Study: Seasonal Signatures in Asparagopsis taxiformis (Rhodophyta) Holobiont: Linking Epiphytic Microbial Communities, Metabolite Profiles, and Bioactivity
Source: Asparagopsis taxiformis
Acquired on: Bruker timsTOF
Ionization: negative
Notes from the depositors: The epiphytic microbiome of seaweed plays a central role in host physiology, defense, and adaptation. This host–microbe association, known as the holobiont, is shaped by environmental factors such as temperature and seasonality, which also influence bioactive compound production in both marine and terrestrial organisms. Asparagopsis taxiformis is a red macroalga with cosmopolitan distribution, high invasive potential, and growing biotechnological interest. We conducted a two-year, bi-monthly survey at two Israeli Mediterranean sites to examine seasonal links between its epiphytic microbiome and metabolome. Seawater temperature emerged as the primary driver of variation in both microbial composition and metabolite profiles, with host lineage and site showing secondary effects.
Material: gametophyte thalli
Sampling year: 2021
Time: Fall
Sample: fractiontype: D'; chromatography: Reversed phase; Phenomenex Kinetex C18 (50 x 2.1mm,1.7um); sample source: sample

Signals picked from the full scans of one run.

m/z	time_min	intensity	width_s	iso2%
303.8440	5.96	1.6e3	5	-
167.1079	5.99	3.3e3	7	-
616.6769	5.99	3.3e3	9	-
552.6785	5.99	2.6e3	14	-
679.6323	5.99	2.2e3	5	-
618.6760	5.99	2.1e3	6	-
614.6792	5.99	2.1e3	6	-
677.6339	5.99	1.9e3	5	-
140.9383	5.99	1.7e3	5	-
672.6344	5.99	1.7e3	6	-
362.7698	5.99	1.3e3	9	-
230.9300	6.00	3.7e3	6	-
280.8286	6.00	2.0e3	7	-
554.6765	6.00	1.9e3	19	-
383.2239	6.00	1.8e3	8	-
489.1879	6.00	1.3e3	8	-
297.2438	6.02	5.7e3	15	-
232.9280	6.02	3.3e3	6	-
364.7680	6.02	1.3e3	14	-
714.5290	6.04	3.3e3	15	-
516.6577	6.04	2.2e3	6	-
566.6744	6.04	2.2e3	21	-
604.5939	6.04	2.1e3	5	-
716.5257	6.04	2.0e3	21	-
684.9523	6.04	1.9e3	13	-
514.6608	6.04	1.8e3	5	-
686.9522	6.04	1.6e3	9	-
510.6850	6.04	1.5e3	7	-
600.7192	6.04	1.4e3	5	-
564.6738	6.04	1.4e3	6	-
532.6923	6.07	4.7e3	7	-
528.6963	6.07	3.9e3	7	-
352.8491	6.07	3.3e3	7	-
606.6252	6.07	2.9e3	6	-
616.6136	6.07	2.6e3	8	-
452.7661	6.07	2.4e3	5	-
514.6812	6.07	2.3e3	5	-
656.6078	6.07	2.3e3	19	-
512.6831	6.07	2.3e3	11	-
288.9180	6.07	1.9e3	7	-
598.7197	6.07	1.9e3	8	-
653.0315	6.07	1.8e3	8	-
351.2180	6.07	1.7e3	9	-
410.8542	6.07	1.5e3	36	-
372.7544	6.07	1.4e3	22	-
630.5907	6.09	5.2e3	7	-
560.7262	6.09	5.2e3	7	-
558.7283	6.09	4.6e3	7	-
838.4464	6.09	3.8e3	7	-
632.5890	6.09	3.8e3	12	-
832.4522	6.09	3.5e3	7	-
756.5391	6.09	3.5e3	8	-
594.6895	6.09	3.4e3	10	-
754.5411	6.09	2.8e3	8	-
634.5899	6.09	2.7e3	6	-
247.1707	6.09	2.7e3	6	-
596.6865	6.09	2.7e3	8	-
758.5381	6.09	2.7e3	7	-
476.8703	6.09	2.6e3	6	-
562.7234	6.09	2.6e3	6	-
628.5907	6.09	2.3e3	10	-
556.6557	6.09	2.1e3	9	-
836.4474	6.11	5.4e3	9	-
252.7517	6.11	4.1e3	14	-
712.5302	6.11	1.8e3	19	-
103.0038	6.11	1.8e3	13	-
600.5806	6.11	1.4e3	8	-
600.6797	6.14	5.0e3	8	-
608.6720	6.14	5.0e3	8	-
601.6815	6.14	4.9e3	8	-
250.7538	6.14	4.1e3	14	-
421.8002	6.14	2.5e3	6	-
568.5066	6.16	5.3e3	7	-
410.6695	6.16	4.9e3	6	-
576.4991	6.16	4.3e3	7	-
363.0101	6.16	3.0e3	6	-
280.9588	6.16	2.0e3	7	-
496.8292	6.16	1.8e3	7	-
206.9299	6.18	3.1e3	5	-
208.9279	6.18	3.1e3	5	-
644.5234	6.18	3.0e3	8	-
282.9568	6.18	2.8e3	7	-
596.5825	6.18	2.0e3	5	-
498.8278	6.18	1.2e3	7	-
318.8294	6.21	5.6e3	7	-
474.6870	6.21	4.0e3	8	-
298.8212	6.21	3.8e3	5	-
520.6925	6.21	3.7e3	7	-
536.7041	6.21	3.6e3	5	-
472.6888	6.21	3.5e3	7	-
532.7091	6.21	3.4e3	5	-
636.5329	6.21	3.2e3	5	-
238.7537	6.21	2.9e3	18	-
518.6948	6.21	2.8e3	5	-
476.6856	6.21	2.5e3	7	-
296.8230	6.21	1.9e3	5	-
398.7691	6.21	1.5e3	7	-
628.6145	6.21	1.5e3	10	-
350.8344	6.21	1.3e3	10	-
588.5969	6.23	5.6e3	12	-
314.8335	6.23	5.5e3	7	-
590.6966	6.23	5.4e3	8	-
206.1554	6.23	5.0e3	8	-
534.7070	6.23	4.3e3	7	-
592.6927	6.23	3.7e3	18	-
698.5339	6.23	3.7e3	6	-
618.7324	6.23	3.6e3	8	-
588.6982	6.23	3.5e3	7	-
696.5366	6.23	3.4e3	6	-
700.5328	6.23	3.4e3	10	-
318.7436	6.23	3.2e3	7	-
616.7343	6.23	3.2e3	7	-
668.5228	6.23	3.1e3	14	-
320.7412	6.23	2.9e3	7	-
676.5148	6.23	2.6e3	13	-
626.6163	6.23	2.0e3	8	-
764.4452	6.23	2.0e3	7	-
510.6697	6.23	1.6e3	11	-
374.7519	6.23	1.6e3	14	-
766.4420	6.23	1.5e3	6	-
659.6866	6.25	6.0e3	7	-
658.6856	6.25	5.9e3	7	-
594.5902	6.25	5.1e3	12	-
666.6771	6.25	4.8e3	7	-
616.4930	6.25	3.4e3	6	-
528.6794	6.25	3.4e3	7	-
530.6767	6.25	2.9e3	6	-
526.6799	6.25	2.5e3	6	-
430.7594	6.25	2.0e3	16	-
624.6195	6.25	1.9e3	7	-
292.1918	6.28	5.9e3	5	-
286.8572	6.28	5.1e3	22	-
282.8615	6.28	4.5e3	24	-
788.5656	6.28	1.7e3	5	-
365.2333	6.30	3.2e3	5	-
249.1504	6.30	3.2e3	5	-
432.7576	6.30	2.4e3	17	-
315.2543	6.30	2.0e3	15	-
724.4320	6.32	5.3e3	6	-
722.4344	6.32	5.1e3	6	-
642.5084	6.32	4.9e3	6	-
426.6832	6.32	4.8e3	6	-
310.8387	6.32	4.5e3	6	-
277.1811	6.32	4.3e3	8	-
640.5115	6.32	4.3e3	5	-
644.5051	6.32	4.0e3	6	-
424.6848	6.32	3.2e3	5	-
428.6809	6.32	3.1e3	5	-
726.4294	6.32	3.1e3	5	-
568.6743	6.32	3.1e3	9	-
720.4363	6.32	3.0e3	6	-
618.5222	6.32	3.0e3	5	-
222.0778	6.32	2.5e3	5	-
570.6743	6.32	2.2e3	6	-
312.8370	6.32	2.1e3	6	-
562.5829	6.32	2.1e3	20	-
560.5841	6.32	1.9e3	20	-
308.8408	6.32	1.9e3	5	-
223.0284	6.34	4.9e3	7	-
206.9501	6.34	4.8e3	253	-
254.9161	6.34	3.8e3	6	-
312.9146	6.34	2.0e3	224	-
269.2126	6.34	1.9e3	12	-
679.5917	6.36	5.7e3	8	-
636.6380	6.36	5.0e3	8	-
642.6316	6.36	2.3e3	8	-
400.8683	6.36	2.0e3	95	-
678.5898	6.38	4.2e3	9	-
241.2175	6.38	3.1e3	30	-
294.9041	6.42	3.8e3	131	-
668.5078	6.42	3.3e3	6	-
586.5994	6.42	3.1e3	7	-
666.5078	6.42	2.3e3	6	-
206.9302	6.42	2.1e3	8	-
140.9783	6.42	1.9e3	194	-
500.9061	6.42	1.6e3	9	-
351.2178	6.43	4.8e3	6	-
334.8965	6.43	3.8e3	126	-
626.6356	6.43	1.5e3	17	-
166.9576	6.43	1.3e3	7	-
682.9383	6.43	1.3e3	15	-
634.5656	6.45	6.1e3	7	-
632.5679	6.45	4.3e3	6	-
457.0508	6.45	3.6e3	7	-
455.0534	6.45	3.0e3	6	-
638.5617	6.45	2.9e3	6	-
526.6982	6.45	2.5e3	21	-
528.6966	6.45	2.0e3	10	-
724.5139	6.45	1.9e3	7	-
726.5138	6.45	1.8e3	4	-
722.5155	6.45	1.8e3	4	-
686.9688	6.45	1.4e3	8	-
684.9367	6.45	1.3e3	7	-
570.6885	6.45	1.3e3	8	-
230.8113	6.47	6.1e3	182	-
468.6578	6.47	2.5e3	6	-
624.6316	6.47	2.2e3	14	-
524.6988	6.47	1.6e3	11	-
648.5829	6.49	2.2e3	4	-
624.5811	6.49	1.9e3	5	-
646.5858	6.49	1.7e3	6	-
752.4245	6.49	1.5e3	7	-
676.5142	6.49	1.4e3	6	-
754.4236	6.49	1.3e3	4	-
244.9062	6.51	1.6e3	11	-
706.4205	6.53	5.0e3	6	-
704.4234	6.53	4.9e3	6	-
802.4398	6.53	4.9e3	6	-
808.4353	6.53	4.7e3	6	-
702.4243	6.53	3.2e3	6	-
732.5222	6.53	2.8e3	21	-
708.4179	6.53	2.8e3	5	-
103.0036	6.53	1.8e3	14	-
380.7147	6.53	1.5e3	15	-
144.9646	6.53	1.2e3	17	-
730.5241	6.55	3.8e3	25	-
734.9540	6.55	3.3e3	16	-
266.8485	6.55	3.1e3	6	-
284.9723	6.55	2.6e3	12	-
236.0927	6.55	2.4e3	5	-
282.9743	6.55	1.9e3	9	-
414.7492	6.55	1.8e3	25	-
604.5868	6.55	1.3e3	9	-
734.5181	6.55	1.3e3	6	-
457.9461	6.57	2.6e3	15	-
600.5906	6.57	2.4e3	12	-
602.5896	6.57	2.0e3	10	-
692.5275	6.57	1.7e3	6	-
650.5340	6.57	1.7e3	5	-
646.5392	6.59	6.1e3	10	-
762.4479	6.59	5.5e3	6	-
760.4490	6.59	5.1e3	6	-
648.5367	6.59	4.8e3	8	-
644.5410	6.59	4.7e3	8	-
758.4514	6.59	3.7e3	5	-
185.1546	6.59	3.7e3	6	-
764.4443	6.59	3.3e3	5	-
486.6873	6.59	2.7e3	7	-
642.5421	6.59	2.1e3	6	-
322.8391	6.59	2.0e3	7	-
404.7629	6.59	2.0e3	12	-
596.6520	6.59	2.0e3	5	-
694.5241	6.59	1.9e3	7	-
678.5915	6.59	1.8e3	5	-
654.6286	6.59	1.8e3	14	-
228.8328	6.59	1.6e3	19	-
455.9480	6.59	1.4e3	8	-
310.8384	6.60	4.8e3	7	-
360.7360	6.60	4.8e3	7	-
358.7382	6.60	4.0e3	7	-
280.8279	6.60	3.5e3	7	-
484.6885	6.60	3.5e3	9	-
432.6935	6.60	3.2e3	5	-
710.4981	6.60	3.0e3	5	-
308.8404	6.60	2.9e3	6	-
446.7088	6.60	2.8e3	5	-
312.8362	6.60	2.8e3	9	-
482.6903	6.60	2.6e3	9	-
566.6132	6.60	2.5e3	6	-
708.5005	6.60	2.5e3	5	-
684.4379	6.60	2.3e3	6	-
564.6146	6.60	2.3e3	6	-
652.6294	6.60	2.2e3	15	-
682.4380	6.60	2.1e3	5	-
402.7649	6.60	2.0e3	14	-
356.7399	6.60	1.8e3	5	-
278.8298	6.60	1.6e3	5	-
589.0320	6.63	4.3e3	17	-
274.8212	6.63	2.5e3	18	-
552.9983	6.63	1.7e3	7	-
431.1708	6.65	4.8e3	6	-
297.1533	6.65	3.6e3	8	-
812.8482	6.65	2.5e3	17	-
513.0782	6.65	2.4e3	6	-
810.8487	6.65	2.2e3	15	-
389.2731	6.65	2.1e3	11	-
368.8440	6.65	2.1e3	6	-
244.8278	6.65	2.0e3	87	-
902.3586	6.67	2.5e3	8	-
582.5224	6.70	6.1e3	6	-
896.3650	6.70	5.9e3	6	-
900.3612	6.70	5.4e3	6	-
442.6778	6.70	4.8e3	7	-
420.6709	6.70	3.0e3	6	-
746.9540	6.70	3.0e3	16	-
440.6800	6.70	2.9e3	7	-
444.6758	6.70	2.9e3	7	-
894.3667	6.70	2.8e3	7	-
252.8329	6.70	2.7e3	7	-
348.7555	6.70	2.4e3	7	-
204.9135	6.70	2.1e3	167	-
362.7519	6.70	1.9e3	7	-
778.9260	6.70	1.8e3	9	-
714.5279	6.70	1.7e3	9	-
360.7543	6.70	1.7e3	7	-
164.8996	6.70	1.4e3	6	-
313.2385	6.73	2.9e3	13	-
276.8191	6.73	2.5e3	21	-
291.2000	6.74	5.6e3	11	-
858.8356	6.74	5.3e3	15	-
840.4242	6.76	4.7e3	6	-
456.7573	6.76	4.7e3	6	-
454.7600	6.76	4.3e3	5	-
838.4270	6.76	4.1e3	8	-
836.4286	6.76	3.3e3	6	-
842.4221	6.76	2.9e3	6	-
435.2788	6.76	1.7e3	6	-
510.6858	6.78	5.8e3	5	-
776.4431	6.78	3.1e3	5	-
556.6276	6.78	1.9e3	8	-
162.9602	6.78	1.8e3	135	-
554.6311	6.78	1.8e3	5	-
644.6047	6.80	5.9e3	7	-
724.5297	6.80	5.9e3	7	-
648.6004	6.80	4.0e3	6	-
642.6073	6.80	2.7e3	6	-
650.5992	6.80	2.4e3	6	-
760.4901	6.80	1.8e3	5	-
684.9490	6.80	1.4e3	11	-
750.9056	6.83	4.2e3	7	-
284.7417	6.83	3.9e3	17	-
288.7378	6.83	3.6e3	15	-
558.6722	6.83	3.5e3	6	-
560.6706	6.83	3.5e3	7	-
328.8050	6.83	2.9e3	8	-
518.6502	6.83	2.5e3	10	-
406.8329	6.83	1.4e3	11	-
271.2279	6.85	5.3e3	7	-
352.8493	6.85	3.8e3	9	-
332.7282	6.88	2.8e3	12	-
334.7262	6.88	2.4e3	7	-
246.9257	6.88	2.3e3	12	-
640.5273	6.91	5.6e3	7	-
320.8405	6.91	5.1e3	7	-
648.5205	6.91	5.0e3	7	-
558.6034	6.91	4.6e3	7	-
676.5048	6.91	4.5e3	11	-
776.4329	6.91	4.0e3	9	-
324.8365	6.91	4.0e3	10	-
634.6201	6.91	3.8e3	7	-
768.4397	6.91	3.8e3	9	-
568.5937	6.91	3.8e3	7	-
644.7394	6.91	2.6e3	11	-
270.8436	6.91	2.3e3	7	-
528.6808	6.91	1.3e3	22	-
292.8146	6.95	2.0e3	9	-
660.6000	6.95	1.5e3	11	-
164.8998	6.95	1.4e3	8	-
591.0474	6.98	5.4e3	18	-
542.5782	6.98	4.3e3	7	-
536.5837	6.98	4.2e3	5	-
309.1741	6.98	3.3e3	8	-
300.8364	6.98	3.2e3	5	-
280.8280	6.98	2.0e3	6	-
504.5766	7.00	5.8e3	5	-
556.0197	7.00	4.8e3	5	-
549.7155	7.00	4.6e3	5	-
305.2158	7.00	4.5e3	9	-
500.5804	7.00	3.4e3	5	-
506.5746	7.00	3.0e3	5	-
416.9200	7.00	2.1e3	5	-
613.0284	7.00	1.7e3	14	-
342.9376	7.02	4.2e3	11	-
547.7173	7.02	3.2e3	5	-
551.7136	7.02	2.7e3	5	-
344.9356	7.02	2.0e3	8	-
122.9676	7.04	5.2e3	192	-
404.7621	7.04	2.6e3	13	-
274.1813	7.04	2.2e3	8	-
297.2437	7.06	5.8e3	17	-
525.0709	7.06	2.5e3	6	-
329.2701	7.06	2.2e3	9	-
666.9424	7.06	1.4e3	18	-
614.7323	7.08	5.0e3	6	-
616.7315	7.08	3.6e3	6	-
612.7343	7.08	3.5e3	6	-
459.0985	7.08	3.2e3	6	-
397.1243	7.08	2.8e3	6	-
208.9081	7.08	1.7e3	9	-
423.6599	7.10	1.9e3	8	-
379.2487	7.11	2.7e3	4	-
271.2280	7.11	2.1e3	6	-
138.8754	7.11	1.3e3	20	-
470.7246	7.13	5.4e3	6	-
796.8536	7.13	3.1e3	8	-
166.9173	7.13	2.7e3	45	-
638.7318	7.13	2.1e3	4	-
178.8442	7.13	1.8e3	4	-
794.8544	7.15	3.2e3	7	-
558.0348	7.15	2.9e3	7	-
556.0372	7.15	1.6e3	6	-
376.7490	7.17	4.7e3	6	-
622.4869	7.17	4.6e3	5	-
614.4944	7.17	4.2e3	6	-
382.7436	7.17	3.2e3	6	-
351.0468	7.17	3.2e3	5	-
546.5873	7.17	1.5e3	5	-
491.3373	7.19	2.3e3	5	-
596.5801	7.19	2.3e3	8	-
690.5236	7.19	1.9e3	8	-
